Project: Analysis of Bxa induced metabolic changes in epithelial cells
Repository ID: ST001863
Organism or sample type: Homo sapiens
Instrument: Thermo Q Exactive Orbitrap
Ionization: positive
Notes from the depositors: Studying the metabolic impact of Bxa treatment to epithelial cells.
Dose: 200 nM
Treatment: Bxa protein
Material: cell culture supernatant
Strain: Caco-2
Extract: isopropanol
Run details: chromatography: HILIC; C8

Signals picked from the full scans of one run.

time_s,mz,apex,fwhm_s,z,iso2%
489,130.046,1.4e5,2,-,-
489,147.083,5.8e4,4,-,-
489,130.045,4.3e4,2,-,-
489,147.069,3.9e4,2,-,-
490,483.179,2.4e4,6,-,-
490,80.049,2.0e4,4,-,-
490,102.055,9.3e4,4,-,-
490,477.162,5.3e4,5,1,-
490,173.454,2.5e4,4,-,-
490,146.523,2.2e4,4,-,-
490,147.632,1.8e4,4,-,-
490,219.134,5.2e4,3,-,-
490,331.093,4.0e4,5,-,-
490,129.066,3.8e4,4,-,-
490,85.028,2.7e4,3,-,-
490,173.453,2.2e4,9,-,-
491,293.146,5.7e4,4,-,-
491,170.055,3.1e4,8,-,-
491,84.046,2.0e4,4,-,-
492,203.139,1.8e5,3,1,-
492,124.087,1.5e5,2,-,-
492,338.113,3.3e4,9,1,-
493,169.064,1.8e4,9,-,-
494,74.096,6.3e4,1,1,-
494,524.135,1.9e4,7,-,-
494,144.102,1.7e4,9,-,-
495,160.034,6.5e4,3,-,-
495,116.074,3.0e4,3,-,-
495,516.152,4.1e4,6,2,-
495,202.069,2.9e4,7,-,-
495,328.086,2.7e4,3,-,-
495,503.097,2.7e4,8,-,-
496,247.158,2.0e4,1,-,-
496,86.096,5.9e4,9,-,-
496,535.632,2.8e4,6,-,-
496,451.104,2.8e4,5,2,-
496,496.137,1.7e4,3,-,-
497,443.117,1.2e5,7,-,-
497,479.051,2.7e4,10,-,-
497,175.119,2.6e4,6,-,-
497,186.112,1.8e4,4,-,-
497,104.107,1.5e5,1,-,-
497,137.071,6.0e4,1,-,-
498,647.102,1.8e4,12,-,-
498,595.131,1.8e4,6,-,-
498,122.081,8.1e4,19,-,-
498,248.164,6.3e4,7,1,-
498,427.079,3.1e4,7,1,-
498,240.121,2.4e4,3,-,-
498,310.999,1.9e4,8,-,-
498,457.069,1.7e4,10,-,-
499,276.144,4.6e4,4,1,-
499,140.068,1.9e4,5,-,-
499,74.096,1.0e5,7,-,-
499,327.015,2.9e4,8,-,-
499,125.090,1.9e4,7,-,-
500,259.028,3.1e4,7,-,-
501,154.059,1.1e5,1,-,-
502,170.033,1.2e5,2,-,-
503,105.104,5.7e4,4,-,-
503,160.133,1.8e5,3,1,-
503,170.033,1.7e5,1,1,-
504,322.110,3.7e4,5,-,-
504,90.055,1.2e5,2,1,-
504,416.198,1.2e5,2,1,-
504,133.074,3.9e4,4,-,-
504,453.180,3.5e4,3,1,-
504,490.161,2.4e4,5,1,-
504,307.110,1.9e4,3,-,-
504,547.268,1.9e4,2,-,-
504,176.041,3.1e4,3,-,-
504,438.180,1.8e4,3,-,-
504,344.092,1.7e4,4,-,-
505,116.071,1.6e5,5,-,-
505,218.114,1.1e5,1,-,-
505,160.097,2.5e4,4,-,-
506,161.038,2.5e4,4,-,-
506,222.112,2.5e4,8,-,-
506,489.315,2.2e4,5,-,-
506,191.040,1.3e5,9,-,-
506,184.986,1.1e5,3,-,-
507,139.988,6.4e4,3,-,-
507,357.009,2.1e4,3,-,-
507,273.254,2.0e4,5,1,-
507,355.012,3.2e4,3,-,-
508,148.097,5.1e4,6,-,-
508,430.129,4.7e4,3,1,-
508,146.980,3.3e4,40,-,-
508,408.147,2.1e4,4,-,-
508,262.078,1.2e5,3,1,-
508,256.070,9.4e4,3,1,6
508,139.988,8.7e4,1,-,-
508,501.166,8.3e4,2,1,-
508,201.087,5.1e4,3,1,-
508,171.084,3.9e4,22,-,-
508,214.059,3.6e4,3,-,-
508,479.184,2.0e4,2,-,-
509,278.052,3.0e4,3,-,-
509,330.065,2.0e4,4,-,-
509,159.076,1.7e5,4,1,-
509,74.096,1.1e5,3,-,-
509,189.123,3.0e4,4,-,-
510,220.067,3.7e4,4,-,-
510,293.958,1.9e4,18,-,-
510,421.233,1.8e4,8,-,-
510,140.068,2.8e4,10,-,-
511,114.091,2.2e4,40,-,-
511,186.981,1.0e5,5,-,-
511,146.081,5.5e4,7,-,-
512,175.108,1.1e5,4,1,-
512,158.027,9.7e4,10,-,-
512,197.090,2.5e4,4,-,-
512,307.122,2.0e4,3,-,-
512,163.133,1.3e5,12,1,-
512,74.096,1.3e5,3,-,-
512,143.959,1.1e5,6,-,-
512,162.076,3.3e4,12,-,-
513,316.321,1.3e5,41,1,-
513,163.123,3.7e4,4,1,-
513,150.058,1.7e4,21,-,-
513,102.128,5.5e4,41,-,-
513,270.984,1.8e4,14,-,-
514,141.983,6.2e4,7,-,-
514,118.065,4.1e4,39,-,-
514,132.102,1.7e5,14,-,-
514,171.186,2.6e4,40,-,-
514,570.458,2.0e4,41,-,-
514,347.150,1.8e4,4,-,-
514,143.959,1.2e5,4,-,-
514,123.080,9.3e4,17,-,-
514,298.101,3.9e4,5,1,-
514,202.078,3.6e4,97,-,-
514,72.081,3.3e4,12,-,-
515,216.063,4.2e4,3,-,-
515,250.178,4.0e4,19,-,-
515,228.098,3.7e4,3,-,-
515,74.096,1.3e5,9,-,-
515,144.982,7.7e4,16,-,-
515,289.293,6.5e4,40,-,-
515,372.319,1.8e4,40,-,-
515,203.081,1.2e5,21,-,-
516,158.027,1.0e5,2,-,-
516,152.071,4.0e4,23,-,-
516,228.196,3.9e4,40,-,-
516,511.328,2.4e4,5,-,-
516,399.251,3.3e4,39,1,-
516,242.077,2.9e4,7,-,-
516,434.189,5.3e4,5,1,10
516,371.000,3.5e4,4,1,37
516,526.432,2.6e4,41,-,-
517,262.180,4.0e4,40,1,-
517,163.965,3.9e4,14,-,-
517,188.979,2.4e4,14,-,-
518,143.959,1.5e5,6,1,40
518,161.970,1.0e5,15,-,-
518,141.983,7.9e4,10,-,-
518,122.081,6.9e4,26,-,-
518,306.895,3.5e4,13,-,-
518,116.972,3.3e4,15,-,-
518,140.996,1.1e5,14,1,45
518,117.980,1.9e4,9,-,-
519,104.071,1.1e5,2,1,-
519,347.156,9.8e4,4,1,-
519,163.133,1.2e5,8,-,-
520,238.907,2.7e4,13,-,-
520,139.988,1.7e5,4,-,-
520,226.105,2.1e4,4,-,-
520,86.096,8.5e4,12,-,-
520,144.102,7.2e4,4,1,-
520,205.120,1.8e4,3,-,-
521,130.086,5.0e4,2,-,-
521,226.952,3.6e4,19,-,-
521,156.102,6.8e4,2,-,-
521,438.379,2.7e4,41,-,-
521,168.099,2.3e4,3,-,-
522,132.102,1.5e5,4,-,-
522,482.405,3.2e4,41,-,-
522,83.060,2.5e4,3,-,-
523,203.081,1.1e5,12,1,-
523,139.988,1.4e5,3,-,-
523,296.046,5.6e4,20,-,-
523,262.165,3.1e4,3,1,-
523,100.112,2.4e4,39,-,-
524,158.027,1.0e5,11,-,-
524,272.945,2.3e4,2,-,-
524,84.081,1.8e4,3,-,-
524,330.300,3.3e4,40,-,-
524,144.982,7.1e4,7,-,-
525,132.102,1.2e5,3,-,-
525,123.040,1.2e5,2,-,-
525,257.939,7.2e4,7,1,33
525,318.938,3.5e4,12,-,-
525,210.072,1.8e4,9,-,-
526,146.030,9.3e4,8,-,-
526,200.973,1.7e4,8,-,-
526,123.040,1.4e5,4,1,15
526,169.046,7.0e4,8,1,16
526,239.016,3.3e4,9,-,-
526,366.928,2.0e4,4,-,-
526,244.998,1.9e4,6,-,-
